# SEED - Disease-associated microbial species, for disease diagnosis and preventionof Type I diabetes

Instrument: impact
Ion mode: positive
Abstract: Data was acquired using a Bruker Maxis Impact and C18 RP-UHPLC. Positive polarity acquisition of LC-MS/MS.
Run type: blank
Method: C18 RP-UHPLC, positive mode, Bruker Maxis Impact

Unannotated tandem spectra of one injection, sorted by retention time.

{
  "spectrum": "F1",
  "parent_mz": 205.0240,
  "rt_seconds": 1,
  "msms": [[84.960,100],[98.986,50],[102.973,8],[116.997,21],[120.950,6],[135.007,20],[138.965,4],[144.994,15],[153.017,6],[156.976,12],[158.990,5],[163.002,19],[174.985,42],[181.011,6],[184.970,14],[197.013,5]]
}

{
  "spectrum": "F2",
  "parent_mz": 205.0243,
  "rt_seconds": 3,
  "msms": [[84.960,100],[98.987,56],[102.970,24],[116.997,30],[120.983,6],[135.009,15],[138.965,6],[138.991,4],[144.992,23],[153.019,7],[156.974,9],[163.003,34],[174.984,27],[181.014,6],[184.971,13]]
}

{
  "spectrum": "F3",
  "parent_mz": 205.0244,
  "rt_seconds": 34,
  "msms": [[84.961,100],[98.987,50],[102.971,22],[104.963,4],[116.998,19],[120.980,8],[135.007,22],[138.961,5],[138.994,5],[144.992,22],[153.019,17],[156.976,16],[158.990,4],[163.003,17],[174.985,38],[179.003,5],[181.014,9],[184.970,12]]
}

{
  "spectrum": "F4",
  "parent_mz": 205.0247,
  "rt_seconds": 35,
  "msms": [[84.960,100],[98.987,64],[102.970,20],[116.997,42],[120.982,10],[135.008,17],[138.964,6],[138.992,6],[144.993,39],[153.019,8],[156.973,11],[163.005,23],[164.986,6],[174.985,30],[181.013,14],[184.971,6],[192.992,5],[200.949,6]]
}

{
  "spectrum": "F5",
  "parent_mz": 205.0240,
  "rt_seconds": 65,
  "msms": [[81.962,4],[84.960,100],[98.987,43],[102.970,18],[116.998,33],[120.979,7],[122.970,5],[135.007,18],[138.964,8],[144.992,26],[153.017,9],[156.975,9],[163.002,19],[166.959,5],[174.985,31],[181.014,13],[184.972,12]]
}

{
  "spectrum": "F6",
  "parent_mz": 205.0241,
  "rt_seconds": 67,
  "msms": [[84.961,100],[98.987,32],[102.971,17],[105.034,5],[116.997,29],[120.953,4],[135.007,15],[144.992,20],[153.020,6],[156.975,7],[163.002,21],[174.985,38],[181.013,9],[184.970,10],[197.014,4]]
}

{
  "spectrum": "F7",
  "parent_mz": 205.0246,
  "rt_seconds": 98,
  "msms": [[84.961,100],[98.987,57],[102.971,23],[105.044,4],[116.998,44],[120.950,4],[120.982,7],[135.007,21],[138.962,7],[144.990,29],[156.974,12],[158.993,9],[163.002,31],[174.985,29],[179.001,6],[181.013,11],[184.968,11],[202.980,5]]
}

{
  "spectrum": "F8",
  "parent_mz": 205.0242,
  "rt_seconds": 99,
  "msms": [[84.960,100],[98.987,54],[102.970,19],[116.997,34],[120.981,8],[122.971,7],[135.008,30],[138.963,7],[144.991,18],[153.020,6],[156.976,11],[158.993,6],[163.003,21],[174.986,47],[181.012,11],[184.968,9]]
}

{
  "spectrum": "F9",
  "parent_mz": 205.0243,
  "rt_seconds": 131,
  "msms": [[84.960,100],[98.987,62],[102.970,11],[116.997,20],[120.981,9],[135.008,19],[138.962,6],[144.992,19],[153.019,9],[163.001,22],[174.986,36],[181.012,10],[184.970,10],[197.015,6],[200.945,4]]
}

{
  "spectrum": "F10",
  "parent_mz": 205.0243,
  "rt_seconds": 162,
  "msms": [[84.961,100],[98.987,45],[102.970,13],[116.998,19],[120.982,4],[135.008,30],[138.965,7],[144.992,27],[153.018,12],[156.974,8],[158.989,5],[163.003,23],[174.987,32],[181.012,11],[184.967,15],[200.940,5],[202.980,4]]
}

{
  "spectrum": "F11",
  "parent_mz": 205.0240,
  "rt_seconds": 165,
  "msms": [[81.961,5],[84.960,100],[98.987,61],[102.970,24],[105.034,8],[116.997,37],[120.981,8],[135.008,34],[138.965,7],[144.991,24],[153.018,10],[156.975,10],[158.991,5],[163.003,19],[174.985,35],[181.011,11],[184.969,10],[200.948,5]]
}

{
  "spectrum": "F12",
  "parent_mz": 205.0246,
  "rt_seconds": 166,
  "msms": [[84.960,100],[98.987,35],[102.970,22],[105.032,5],[116.997,31],[120.980,11],[135.009,22],[138.992,5],[144.992,22],[153.017,9],[156.972,9],[163.001,25],[174.984,41],[181.015,5],[184.970,11]]
}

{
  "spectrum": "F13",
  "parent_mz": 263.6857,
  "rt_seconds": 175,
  "msms": [[84.961,45],[98.987,57],[102.093,16],[102.972,10],[116.997,26],[123.116,9],[135.008,19],[144.992,95],[145.049,10],[153.018,8],[163.003,100],[181.012,29],[205.024,10],[221.931,8],[234.948,15],[239.933,9],[244.936,7],[252.957,8]]
}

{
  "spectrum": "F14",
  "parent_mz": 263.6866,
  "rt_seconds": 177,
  "msms": [[84.961,64],[98.986,34],[102.093,8],[102.971,13],[116.997,26],[119.997,10],[135.008,8],[144.992,100],[145.048,10],[153.018,11],[163.003,79],[181.013,42],[202.110,8],[230.929,11],[234.953,15],[239.935,6],[244.938,8],[252.959,6]]
}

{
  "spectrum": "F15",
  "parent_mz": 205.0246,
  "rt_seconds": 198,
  "msms": [[84.961,100],[98.987,36],[102.970,13],[116.998,22],[120.983,5],[135.008,18],[144.992,15],[153.018,10],[156.975,13],[163.002,27],[174.985,25],[181.014,11],[184.967,9],[197.005,5]]
}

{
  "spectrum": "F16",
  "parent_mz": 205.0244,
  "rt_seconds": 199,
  "msms": [[84.960,100],[98.987,36],[102.971,20],[116.998,32],[120.981,5],[135.007,11],[138.965,4],[144.993,19],[153.019,8],[156.975,9],[163.002,29],[174.987,15],[181.012,8],[184.969,10],[197.014,4]]
}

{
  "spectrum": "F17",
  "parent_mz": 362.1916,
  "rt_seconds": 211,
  "msms": [[163.076,85],[252.087,51],[281.918,51],[338.914,55],[359.686,70],[362.193,100]]
}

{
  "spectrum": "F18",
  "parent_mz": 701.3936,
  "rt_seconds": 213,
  "msms": [[644.013,18],[701.392,100]]
}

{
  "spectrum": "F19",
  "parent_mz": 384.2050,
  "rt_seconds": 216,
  "msms": [[300.908,14],[318.902,14],[375.199,16],[381.699,46],[384.205,100]]
}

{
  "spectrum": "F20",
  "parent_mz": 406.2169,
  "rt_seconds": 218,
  "msms": [[89.061,18],[133.086,17],[163.077,9],[177.110,9],[250.941,12],[300.893,8],[302.888,9],[309.902,8],[310.892,8],[318.902,10],[336.911,16],[337.916,9],[346.899,12],[364.906,14],[403.207,8],[403.714,12],[404.211,9],[406.218,100]]
}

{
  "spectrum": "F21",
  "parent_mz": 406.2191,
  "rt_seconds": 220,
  "msms": [[89.059,9],[129.015,9],[133.088,10],[163.074,9],[318.902,16],[328.895,10],[336.912,25],[346.901,19],[354.919,9],[403.707,11],[406.216,100]]
}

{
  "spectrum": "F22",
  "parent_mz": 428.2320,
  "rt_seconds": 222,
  "msms": [[89.062,5],[133.085,6],[177.111,4],[233.073,4],[240.113,4],[251.077,4],[368.871,4],[388.895,4],[425.227,7],[425.724,8],[428.232,100]]
}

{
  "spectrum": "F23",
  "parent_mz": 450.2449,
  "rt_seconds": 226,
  "msms": [[89.061,6],[133.081,5],[177.110,4],[251.081,3],[262.125,3],[360.871,5],[447.238,14],[447.741,13],[448.231,4],[450.245,100]]
}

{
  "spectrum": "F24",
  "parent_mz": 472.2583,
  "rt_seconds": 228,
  "msms": [[89.059,3],[102.091,4],[133.087,3],[177.114,3],[225.067,3],[308.907,3],[354.873,3],[359.868,3],[469.248,8],[469.749,11],[472.258,100]]
}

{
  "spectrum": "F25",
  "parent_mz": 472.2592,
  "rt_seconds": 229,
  "msms": [[89.060,11],[133.087,4],[177.114,3],[277.099,3],[333.063,6],[337.110,4],[368.884,5],[385.046,15],[386.052,5],[469.249,12],[469.750,13],[470.261,4],[472.259,100]]
}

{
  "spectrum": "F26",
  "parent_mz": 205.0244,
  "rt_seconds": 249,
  "msms": [[84.960,100],[98.987,38],[102.970,17],[116.997,19],[120.981,6],[135.008,26],[138.963,5],[144.992,21],[153.020,6],[156.972,6],[163.003,20],[174.983,18],[181.014,11],[184.971,8],[197.010,9]]
}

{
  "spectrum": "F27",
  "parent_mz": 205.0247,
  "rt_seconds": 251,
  "msms": [[84.961,100],[98.987,58],[102.970,13],[104.958,5],[116.998,33],[120.981,8],[135.009,17],[144.992,26],[153.018,5],[156.973,11],[163.002,23],[174.986,28],[181.013,12],[184.970,9],[200.952,5]]
}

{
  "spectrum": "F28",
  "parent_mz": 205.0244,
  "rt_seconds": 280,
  "msms": [[56.967,4],[84.961,100],[98.987,58],[102.971,25],[116.997,30],[120.984,9],[135.009,16],[138.962,8],[140.983,4],[144.991,24],[153.019,7],[163.003,21],[174.985,8],[181.012,9]]
}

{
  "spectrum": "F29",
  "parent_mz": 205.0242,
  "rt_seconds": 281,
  "msms": [[84.960,100],[98.987,49],[102.970,28],[105.043,5],[116.998,25],[120.978,9],[135.006,20],[144.975,8],[144.994,19],[153.017,10],[163.002,29],[174.985,23],[181.014,9]]
}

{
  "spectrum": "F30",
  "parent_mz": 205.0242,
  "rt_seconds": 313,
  "msms": [[84.961,100],[98.987,38],[102.970,10],[116.996,28],[120.974,6],[135.008,16],[144.994,19],[153.021,7],[163.003,22],[174.986,10],[181.011,7],[184.967,7]]
}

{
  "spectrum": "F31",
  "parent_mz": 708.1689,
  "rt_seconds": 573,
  "msms": [[158.968,7],[226.949,14],[390.857,21],[598.760,7],[708.170,100]]
}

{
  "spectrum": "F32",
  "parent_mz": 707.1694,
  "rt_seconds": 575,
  "msms": [[158.961,5],[226.949,8],[227.953,4],[362.855,5],[365.133,6],[390.853,10],[430.852,5],[480.786,4],[526.834,6],[548.785,7],[707.170,100]]
}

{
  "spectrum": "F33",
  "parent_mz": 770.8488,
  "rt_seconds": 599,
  "msms": [[90.979,5],[158.964,10],[226.951,100],[294.936,10],[362.926,30],[430.912,9]]
}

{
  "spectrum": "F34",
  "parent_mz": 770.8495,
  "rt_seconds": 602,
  "msms": [[90.978,10],[158.963,16],[226.952,100],[227.953,5],[294.942,8],[362.928,21],[430.915,14],[431.916,4],[589.767,4]]
}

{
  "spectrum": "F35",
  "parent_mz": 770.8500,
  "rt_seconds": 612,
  "msms": [[90.976,5],[158.966,15],[226.953,100],[227.953,7],[265.960,5],[294.938,8],[362.927,17],[430.914,12]]
}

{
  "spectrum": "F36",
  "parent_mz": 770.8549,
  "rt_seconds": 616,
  "msms": [[90.977,5],[158.963,17],[226.951,100],[227.947,6],[294.944,7],[362.925,15],[430.915,16]]
}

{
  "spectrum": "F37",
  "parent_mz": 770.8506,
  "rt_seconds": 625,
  "msms": [[90.977,5],[158.964,18],[226.952,100],[294.941,6],[362.927,28],[430.914,14]]
}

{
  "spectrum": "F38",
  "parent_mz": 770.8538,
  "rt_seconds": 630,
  "msms": [[90.977,6],[158.964,16],[226.951,100],[265.965,5],[294.941,5],[362.926,20],[430.917,8]]
}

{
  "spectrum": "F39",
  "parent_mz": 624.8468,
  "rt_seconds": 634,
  "msms": [[80.949,6],[90.978,12],[129.983,5],[158.965,52],[216.923,62],[218.917,10],[226.952,100],[227.953,9],[243.943,5],[284.998,5],[352.900,9],[420.890,8],[477.987,6],[540.006,6],[621.416,11],[622.029,75],[622.413,6],[623.032,9]]
}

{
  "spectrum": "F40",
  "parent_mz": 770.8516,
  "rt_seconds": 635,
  "msms": [[158.964,13],[226.952,100],[294.940,12],[362.926,25],[430.917,13]]
}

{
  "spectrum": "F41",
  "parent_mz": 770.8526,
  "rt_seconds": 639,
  "msms": [[90.979,5],[158.965,14],[216.924,4],[226.952,100],[294.938,5],[362.929,19],[430.916,9]]
}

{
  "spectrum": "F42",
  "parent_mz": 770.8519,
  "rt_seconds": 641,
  "msms": [[90.978,5],[158.965,23],[226.951,100],[227.957,5],[294.941,8],[362.927,19],[430.913,12]]
}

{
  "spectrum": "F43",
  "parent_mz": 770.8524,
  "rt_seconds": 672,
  "msms": [[90.977,6],[158.964,12],[226.951,100],[227.954,5],[294.938,10],[362.925,22],[430.914,16]]
}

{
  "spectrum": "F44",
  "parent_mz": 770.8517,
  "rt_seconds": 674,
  "msms": [[90.977,6],[158.964,13],[226.952,100],[227.953,4],[294.941,8],[362.926,23],[430.914,13]]
}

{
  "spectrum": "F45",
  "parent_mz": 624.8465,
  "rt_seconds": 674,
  "msms": [[80.949,7],[90.977,26],[158.964,40],[200.952,5],[216.923,49],[218.920,17],[226.951,100],[243.940,6],[265.961,8],[352.896,7],[540.003,5],[622.030,52],[623.031,10]]
}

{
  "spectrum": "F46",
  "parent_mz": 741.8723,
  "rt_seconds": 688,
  "msms": [[90.979,13],[129.986,14],[158.965,33],[197.974,14],[226.951,100],[265.962,97],[266.967,14],[268.966,5],[336.929,6],[362.932,8],[401.940,11],[430.920,6],[469.929,15]]
}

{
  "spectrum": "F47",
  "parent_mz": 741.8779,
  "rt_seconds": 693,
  "msms": [[90.977,7],[129.987,26],[158.964,34],[197.975,14],[200.950,11],[226.953,100],[265.962,83],[266.968,5],[268.965,5],[333.949,6],[362.927,17],[401.935,11]]
}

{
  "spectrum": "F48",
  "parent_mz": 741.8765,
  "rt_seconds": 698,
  "msms": [[90.978,12],[129.988,16],[158.963,30],[159.968,5],[197.976,11],[200.955,7],[226.952,98],[227.953,6],[265.962,100],[362.928,15],[401.940,18],[430.910,6],[469.922,9]]
}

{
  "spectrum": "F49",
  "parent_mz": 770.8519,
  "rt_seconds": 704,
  "msms": [[90.978,5],[158.964,19],[226.951,100],[294.939,6],[362.926,18],[430.915,15]]
}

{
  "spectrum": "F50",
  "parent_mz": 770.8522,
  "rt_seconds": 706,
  "msms": [[158.964,14],[226.952,100],[294.939,6],[362.928,22],[430.915,13]]
}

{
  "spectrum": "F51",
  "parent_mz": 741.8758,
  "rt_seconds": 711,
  "msms": [[90.975,15],[129.988,37],[158.964,31],[197.975,11],[200.954,8],[226.907,5],[226.951,100],[227.955,5],[265.963,99],[266.965,7],[270.977,6],[294.936,5],[333.952,4],[362.931,11],[401.938,15],[430.914,6],[469.926,9],[537.916,4]]
}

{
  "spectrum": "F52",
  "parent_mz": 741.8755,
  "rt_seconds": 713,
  "msms": [[90.977,9],[129.988,26],[158.964,29],[197.975,8],[200.953,4],[226.952,98],[265.962,100],[266.965,6],[267.971,5],[362.928,11],[401.939,24],[430.914,5],[469.923,6]]
}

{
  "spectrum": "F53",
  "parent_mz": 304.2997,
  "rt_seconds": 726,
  "msms": [[80.050,12],[304.301,100]]
}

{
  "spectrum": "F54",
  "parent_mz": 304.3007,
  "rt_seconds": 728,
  "msms": [[80.052,14],[304.300,100]]
}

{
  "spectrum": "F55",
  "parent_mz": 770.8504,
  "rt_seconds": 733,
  "msms": [[90.977,5],[158.964,15],[226.951,100],[294.940,6],[362.926,23],[430.914,18]]
}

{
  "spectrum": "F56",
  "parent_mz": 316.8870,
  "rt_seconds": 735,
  "msms": [[84.960,22],[102.972,7],[149.061,7],[158.928,41],[176.901,7],[176.938,33],[178.897,6],[186.924,20],[194.949,26],[204.932,18],[212.920,9],[214.917,34],[222.943,24],[232.928,51],[234.964,8],[250.903,8],[250.938,100],[268.947,8]]
}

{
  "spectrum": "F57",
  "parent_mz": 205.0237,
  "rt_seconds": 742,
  "msms": [[84.960,100],[98.987,61],[102.971,19],[116.996,23],[135.007,12],[144.992,23],[153.017,5],[163.002,19],[174.984,10],[181.015,9]]
}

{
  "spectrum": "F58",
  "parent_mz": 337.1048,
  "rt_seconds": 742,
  "msms": [[84.961,29],[102.971,8],[158.926,31],[176.938,21],[186.923,15],[194.949,26],[204.934,17],[214.916,38],[222.944,26],[232.928,60],[250.939,100],[252.933,11],[258.963,6],[268.947,9],[286.935,6],[290.900,7],[294.913,6],[337.103,35]]
}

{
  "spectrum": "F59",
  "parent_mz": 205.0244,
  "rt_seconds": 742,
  "msms": [[84.961,100],[98.988,41],[102.971,18],[116.997,24],[120.980,6],[135.008,16],[144.992,21],[153.019,11],[163.002,21],[174.984,7],[181.015,8]]
}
